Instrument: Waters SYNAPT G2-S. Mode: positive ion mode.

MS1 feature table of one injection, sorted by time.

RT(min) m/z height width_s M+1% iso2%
4.68 117.960 4.3e2 20 - -
4.68 116.975 4.0e2 68 - -
4.75 253.195 1.6e3 25 - -
4.75 291.120 1.3e3 20 - -
4.75 381.115 1.3e3 12 - -
4.75 275.125 1.0e3 32 - -
4.75 155.086 9.9e2 28 - -
4.75 169.101 9.0e2 20 - -
4.75 165.070 7.2e2 15 - -
4.75 197.132 6.2e2 36 - -
4.75 157.102 6.1e2 20 - -
4.75 185.132 5.9e2 48 - -
4.75 171.117 5.0e2 25 - -
4.75 277.143 4.2e2 20 - -
4.75 179.064 3.4e2 92 - -
4.75 197.910 3.1e2 23 - -
4.75 123.045 2.3e2 44 - -
4.81 111.969 3.5e2 84 - -
4.81 309.937 3.4e2 76 - -
4.81 357.842 3.0e2 48 - -
4.81 149.907 2.8e2 59 - -
4.81 236.168 2.5e2 36 - -
4.87 356.242 1.0e3 24 - -
4.87 207.104 9.3e2 24 - -
4.87 181.933 6.5e2 80 - -
4.87 214.917 4.9e2 84 - -
4.87 309.082 3.2e2 48 - -
4.95 379.099 1.0e3 13 - -
4.95 209.939 6.4e2 84 - -
4.95 321.141 4.1e2 39 - -
4.95 120.081 3.8e2 44 - -
4.95 168.102 3.4e2 28 - -
4.95 279.863 3.3e2 69 - -
4.95 191.933 2.7e2 39 - -
4.95 487.237 2.6e2 28 - -
4.95 156.891 2.5e2 28 - -
5.00 180.102 2.0e3 16 - -
5.00 457.203 1.7e3 28 - -
5.00 236.939 1.3e3 132 - -
5.00 373.146 1.1e3 13 - -
5.00 305.185 1.0e3 36 - -
5.00 144.992 8.1e2 97 - -
5.00 156.042 5.1e2 152 - -
5.00 373.200 4.8e2 20 - -
5.00 371.204 4.7e2 33 - -
5.00 101.941 4.5e2 79 - -
5.00 307.861 4.0e2 71 - -
5.00 221.080 3.1e2 20 - -
5.00 243.063 3.0e2 36 - -
5.00 361.146 2.6e2 35 - -
5.08 289.102 2.1e3 13 - -
5.08 283.086 1.9e3 24 - -
5.08 151.076 1.9e3 20 - -
5.08 117.935 1.3e3 135 - -
5.08 245.894 1.1e3 136 - -
5.08 247.133 9.2e2 16 - -
5.08 223.907 8.7e2 172 - -
5.08 136.931 8.4e2 99 - -
5.08 114.972 8.2e2 185 - -
5.08 357.114 4.8e2 31 - -
5.08 429.237 4.2e2 68 - -
5.08 102.014 3.6e2 64 - -
5.08 247.893 3.4e2 28 - -
5.08 103.956 3.2e2 128 - -
5.08 261.132 3.2e2 59 - -
5.08 275.888 3.1e2 16 - -
5.08 221.162 2.5e2 20 - -
5.08 325.055 2.2e2 33 - -
5.08 185.116 2.1e2 31 - -
5.08 262.857 2.0e2 44 - -
5.14 268.910 1.8e3 87 - -
5.14 371.165 4.9e2 20 - -
5.14 183.115 2.7e2 28 - -
5.22 141.959 1.3e3 258 - -
5.22 213.923 4.5e2 61 - -
5.22 269.910 4.1e2 92 - -
5.22 247.890 3.9e2 44 - -
5.22 345.173 3.9e2 28 - -
5.22 279.866 3.2e2 33 - -
5.22 273.890 2.2e2 39 - -
5.28 218.928 1.4e3 107 - -
5.28 131.951 6.4e2 177 - -
5.28 179.917 5.1e2 56 - -
5.28 143.959 3.7e2 28 - -
5.28 136.048 2.2e2 39 - -
5.33 233.078 2.3e3 15 - -
5.33 407.164 1.4e3 12 - -
5.33 142.967 9.7e2 160 - -
5.33 159.957 9.4e2 193 - -
5.33 209.928 6.5e2 157 - -
5.33 283.164 5.3e2 23 - -
5.33 313.882 2.0e2 24 - -
5.33 227.884 1.7e2 20 - -
5.41 125.096 1.4e3 13 - -
5.41 149.023 1.3e3 16 - -
5.41 151.923 1.3e3 177 - -
5.41 370.222 1.1e3 41 - -
5.41 112.956 9.7e2 217 - -
5.41 421.111 9.3e2 24 - -
5.41 286.920 5.4e2 48 - -
5.41 145.930 3.8e2 48 - -
5.47 223.094 2.0e3 25 - -
5.47 158.962 1.1e3 197 - -
5.47 196.912 5.3e2 71 - -
5.47 193.917 4.6e2 67 - -
5.55 124.086 7.3e2 20 - -
5.55 473.196 5.8e2 25 - -
5.55 220.110 3.0e2 39 - -
5.61 316.211 6.5e2 31 - -
5.61 405.112 6.4e2 20 - -
5.61 331.208 6.2e2 28 - -
5.61 199.181 3.8e2 51 - -
5.61 220.935 2.2e2 61 - -
5.68 245.079 2.1e3 20 - -
5.68 407.130 1.6e3 23 - -
5.74 345.188 1.1e3 25 - -
5.74 195.137 9.0e2 20 - -
5.74 187.126 4.3e2 63 - -
5.80 125.987 1.5e3 246 - -
5.80 269.136 9.0e2 15 - -
5.80 393.150 7.1e2 25 - -
5.80 192.949 6.2e2 87 - -
5.88 486.232 2.2e3 17 - -
5.88 239.091 2.0e3 28 - -
5.88 205.086 1.3e3 62 - -
5.88 447.126 8.1e2 20 - -
5.88 383.131 7.0e2 45 - -
5.88 245.098 4.7e2 32 - -
5.88 163.114 4.1e2 25 - -
5.88 215.126 3.9e2 28 - -
5.94 149.060 1.2e3 21 - -
5.94 171.149 8.0e2 209 - -
5.94 459.185 6.8e2 24 - -
5.94 307.154 5.6e2 37 - -
6.02 225.110 2.0e3 17 - -
6.02 223.097 1.9e3 29 - -
6.02 305.211 1.7e3 20 - -
6.02 349.235 1.7e3 17 - -
6.02 217.122 1.4e3 86 - -
6.02 217.086 9.4e2 45 - -
6.08 245.117 2.3e3 17 - -
6.08 147.044 2.1e3 32 - -
6.08 175.075 1.2e3 53 - -
6.08 301.106 9.1e2 24 - -
6.08 185.115 7.0e2 37 - -
6.16 427.155 1.5e3 20 - -
6.16 167.071 1.1e3 45 - -
6.16 177.054 5.7e2 40 - -
6.22 117.070 1.6e3 34 - -
6.22 203.070 1.6e3 46 - -
6.22 201.128 1.3e3 50 - -
6.22 236.168 8.8e2 32 - -
6.22 159.080 8.5e2 29 - -
6.22 193.086 5.8e2 37 - -
6.28 429.172 2.1e3 29 - -
6.28 363.178 1.5e3 49 - -
6.28 235.095 1.3e3 17 - -
6.28 267.173 1.1e3 40 - -
6.28 351.176 7.4e2 41 - -
6.28 287.097 6.0e2 61 - -
6.36 195.138 2.3e3 17 - -
6.36 149.133 2.2e3 58 - -
6.36 177.127 1.8e3 37 - -
6.36 121.065 1.6e3 53 - -
6.36 165.070 1.3e3 66 - -
6.36 169.101 1.2e3 34 - -
6.36 209.133 8.7e2 37 - -
6.42 189.090 2.3e3 44 - -
6.42 211.148 2.1e3 41 - -
6.42 157.102 2.0e3 49 - -
6.42 128.062 2.0e3 49 - -
6.42 129.069 1.9e3 34 - -
6.42 536.251 1.8e3 29 - -
6.42 185.133 1.6e3 54 - -
6.42 155.086 1.5e3 62 - -
6.42 201.164 1.4e3 66 - -
6.42 183.117 1.2e3 66 - -
6.42 167.084 1.1e3 37 - -
6.42 189.128 9.8e2 54 - -
6.42 302.144 7.7e2 37 - -
6.42 229.140 7.1e2 24 - -
6.50 265.179 1.7e3 41 - -
6.50 303.157 1.0e3 54 - -
6.50 247.168 9.6e2 54 - -
6.56 375.178 2.1e3 20 - -
6.56 231.101 2.1e3 22 - -
6.56 319.162 2.0e3 25 - -
6.56 247.170 2.0e3 53 - -
6.56 123.117 1.9e3 49 - -
6.56 299.126 1.7e3 44 - -
6.56 187.112 1.5e3 54 - -
6.56 297.182 1.4e3 42 - -
6.56 147.080 1.3e3 53 - -
6.56 163.112 1.2e3 41 - -
6.64 265.140 2.2e3 17 - -
6.64 355.136 2.1e3 25 - -
6.64 531.218 2.0e3 20 - -
6.70 483.219 2.0e3 49 - -
6.70 595.345 1.8e3 20 - -
6.70 263.163 1.7e3 44 - -
6.76 235.169 2.2e3 42 - -
6.76 189.164 2.1e3 32 - -
6.76 237.185 1.8e3 29 - -
6.76 221.154 1.6e3 69 - -
6.76 307.187 1.4e3 16 - -
6.76 319.151 1.3e3 61 - -
6.76 203.180 1.2e3 17 - -
6.76 521.268 1.2e3 29 - -
6.76 553.259 1.1e3 24 - -
6.76 323.183 9.0e2 57 - -
6.76 309.166 7.9e2 53 - -
6.76 539.280 7.8e2 36 - -
6.84 353.193 2.2e3 34 - -
6.84 241.195 2.1e3 57 - -
6.84 173.132 2.0e3 49 - -
6.84 384.273 1.9e3 32 - -
6.84 279.157 1.7e3 53 - -
6.84 465.210 1.6e3 13 - -
6.84 193.122 1.5e3 32 - -
6.84 261.183 1.2e3 22 - -
6.84 277.177 1.1e3 29 - -
6.84 291.157 1.0e3 37 - -
6.84 509.236 7.3e2 49 - -
6.84 401.216 6.2e2 29 - -
6.84 114.066 5.8e2 73 - -
6.90 203.143 2.2e3 62 - -
6.90 137.097 1.6e3 37 - -
6.90 350.232 1.6e3 12 - -
6.90 273.184 1.3e3 29 - -
6.90 321.168 1.2e3 54 - -
6.90 414.269 9.0e2 106 - -
6.90 479.227 6.6e2 37 - -
6.98 175.148 1.3e3 62 - -
6.98 537.265 9.5e2 36 - -
6.98 365.194 8.7e2 41 - -
6.98 563.282 5.4e2 37 - -
7.04 303.195 2.2e3 29 - -
7.04 317.211 8.7e2 28 - -
7.04 469.241 7.3e2 28 - -
7.12 389.268 1.7e3 24 - -
7.12 215.180 1.1e3 33 - -
7.12 457.239 6.6e2 20 - -
7.12 144.992 5.3e2 42 - -
7.17 415.318 1.9e3 23 - -
7.17 331.189 1.0e3 20 - -
7.17 397.308 6.7e2 25 - -
7.17 215.125 5.7e2 45 - -
7.23 483.251 1.6e3 16 - -
7.23 533.314 1.1e3 15 - -
7.23 371.164 6.3e2 25 - -
7.23 439.229 5.9e2 32 - -
7.23 219.175 4.9e2 25 - -
7.31 635.375 1.2e3 23 - -
7.31 308.207 8.7e2 15 - -
7.31 245.153 3.3e2 53 - -
7.37 495.255 4.4e2 36 - -
7.37 471.257 3.4e2 44 - -
7.45 225.148 4.7e2 16 - -
7.45 247.132 3.2e2 21 - -
7.51 268.910 2.8e2 41 - -
7.59 237.149 2.1e3 12 - -
7.59 149.024 1.5e3 15 - -
7.59 344.279 1.4e3 16 - -
7.59 231.137 1.3e3 28 - -
7.59 233.153 4.9e2 23 - -
7.59 193.130 4.4e2 43 - -
7.59 464.282 4.1e2 28 - -
7.59 119.957 2.7e2 88 - -
7.64 449.250 2.1e3 20 - -
7.64 537.303 1.1e3 20 - -
7.64 334.235 9.3e2 28 - -
7.64 505.276 3.5e2 28 - -
7.64 261.129 3.1e2 72 - -
7.64 405.173 2.4e2 36 - -
7.70 282.221 6.0e2 51 - -
7.70 277.178 4.3e2 24 - -
7.70 245.099 2.9e2 31 - -
7.70 118.967 2.3e2 31 - -
7.78 143.981 4.6e2 137 - -
7.78 243.121 2.1e2 43 - -
7.84 286.311 1.5e3 12 - -
7.84 194.118 8.5e2 119 - -
7.84 293.171 4.2e2 39 - -
7.84 283.225 2.3e2 20 - -
7.84 108.961 2.1e2 36 - -
7.91 300.325 1.1e3 13 - -
7.91 259.166 8.7e2 28 - -
7.91 101.965 4.6e2 124 - -
7.91 235.205 4.5e2 16 - -
7.91 142.989 4.0e2 56 - -
7.91 230.141 3.2e2 23 - -
7.91 265.178 3.1e2 48 - -
7.91 311.216 2.7e2 28 - -
7.97 290.209 2.2e3 20 - -
7.97 336.251 1.2e3 31 - -
7.97 329.207 6.8e2 36 - -
7.97 337.197 2.1e2 51 - -
7.97 128.956 2.0e2 31 - -
8.05 329.229 2.2e3 20 - -
8.05 249.182 1.3e3 28 - -
8.05 293.209 8.2e2 28 - -
8.05 287.100 2.8e2 24 - -
8.11 307.187 1.8e3 16 - -
8.11 345.203 7.0e2 56 - -
8.11 181.073 5.7e2 108 - -
8.11 112.967 3.8e2 96 - -
8.11 195.931 1.9e2 44 - -
8.16 102.955 7.4e2 120 - -
8.16 167.986 4.9e2 39 - -
8.16 125.964 2.8e2 39 - -
8.16 162.102 1.7e2 28 - -
8.24 100.510 1.1e3 100 - -
8.24 256.300 9.8e2 16 - -
8.24 175.133 7.7e2 20 - -
8.24 116.973 5.0e2 69 - -
8.24 134.069 3.2e2 87 - -
8.24 621.272 2.5e2 39 - -
8.24 149.083 2.1e2 28 - -
8.24 131.086 1.5e2 31 - -
8.24 405.168 1.4e2 28 - -
8.30 367.245 2.0e3 13 - -
8.30 339.249 4.5e2 44 - -
8.30 182.962 3.2e2 117 - -
8.30 245.226 3.0e2 21 - -
8.30 140.962 2.7e2 72 - -
8.30 165.114 2.0e2 28 - -
8.30 244.883 1.7e2 31 - -
8.38 271.188 5.0e2 31 - -
8.38 245.101 3.3e2 36 - -
8.38 125.974 3.0e2 44 - -
8.38 268.300 2.7e2 20 - -
8.38 479.187 2.3e2 33 - -
8.38 101.509 1.8e2 36 - -
8.38 118.975 1.7e2 31 - -
8.44 385.178 1.4e3 33 22 -
8.44 329.210 1.0e3 24 - -
8.44 436.344 8.7e2 23 - -
8.44 317.121 7.2e2 21 - -
8.44 156.043 4.9e2 168 - -
8.44 100.015 4.4e2 87 - -
8.44 138.981 3.4e2 107 - -
8.44 200.862 3.4e2 39 - -
8.44 141.936 1.9e2 28 - -
8.51 320.255 1.2e3 28 - -
8.51 284.331 6.2e2 36 - -
8.51 401.151 3.2e2 68 - -
8.51 108.068 1.8e2 56 - -
8.57 117.960 1.6e3 107 - -
8.57 126.960 1.2e3 61 - -
8.57 161.096 7.6e2 23 - -
8.57 215.889 5.2e2 87 - -
8.57 279.232 4.3e2 40 - -
8.57 132.056 3.9e2 100 - -
8.57 221.114 2.1e2 51 - -
8.57 141.067 1.6e2 23 - -
8.63 263.198 9.0e2 15 - -
8.63 143.959 7.8e2 128 - -
8.63 358.367 7.7e2 12 - -
8.63 174.090 4.2e2 157 - -
8.63 245.098 3.0e2 28 - -
8.63 231.122 2.6e2 59 - -
8.63 258.281 2.4e2 36 - -
8.63 311.123 2.4e2 39 - -
8.71 335.219 1.8e3 16 - -
8.71 165.991 9.0e2 79 - -
8.71 163.075 7.5e2 16 - -
8.71 133.975 5.6e2 67 - -
8.71 105.034 5.3e2 20 - -
8.71 261.132 3.2e2 28 - -
8.71 221.163 3.1e2 25 - -
8.77 395.239 2.3e3 12 - -
8.77 383.309 6.2e2 28 - -
8.77 263.236 5.3e2 48 - -
8.77 605.381 3.7e2 20 - -
8.77 104.954 3.1e2 80 - -
8.77 135.971 2.9e2 69 - -
8.77 178.122 2.7e2 88 - -
8.77 119.089 2.6e2 61 - -
8.77 101.011 2.4e2 36 - -
8.77 163.097 2.4e2 40 - -
8.84 277.213 1.4e3 25 - -
8.84 379.243 5.6e2 28 - -
8.84 233.078 4.1e2 25 - -
8.84 284.814 4.0e2 40 - -
8.84 311.197 3.5e2 41 - -
8.84 217.885 2.7e2 76 - -
8.84 430.244 2.4e2 36 - -
8.90 385.201 1.3e3 32 - -
8.90 243.884 9.4e2 120 - -
8.90 319.223 5.1e2 32 - -
8.90 151.087 2.1e2 33 - -
8.98 537.303 1.2e3 25 - -
8.98 508.382 8.2e2 28 - -
8.98 229.068 3.5e2 52 - -
8.98 219.176 3.1e2 16 - -
9.10 345.237 1.7e3 15 - -
9.10 291.229 1.3e3 23 - -
9.10 265.252 1.1e3 20 - -
9.10 226.159 9.5e2 76 - -
9.10 321.239 8.6e2 25 - -
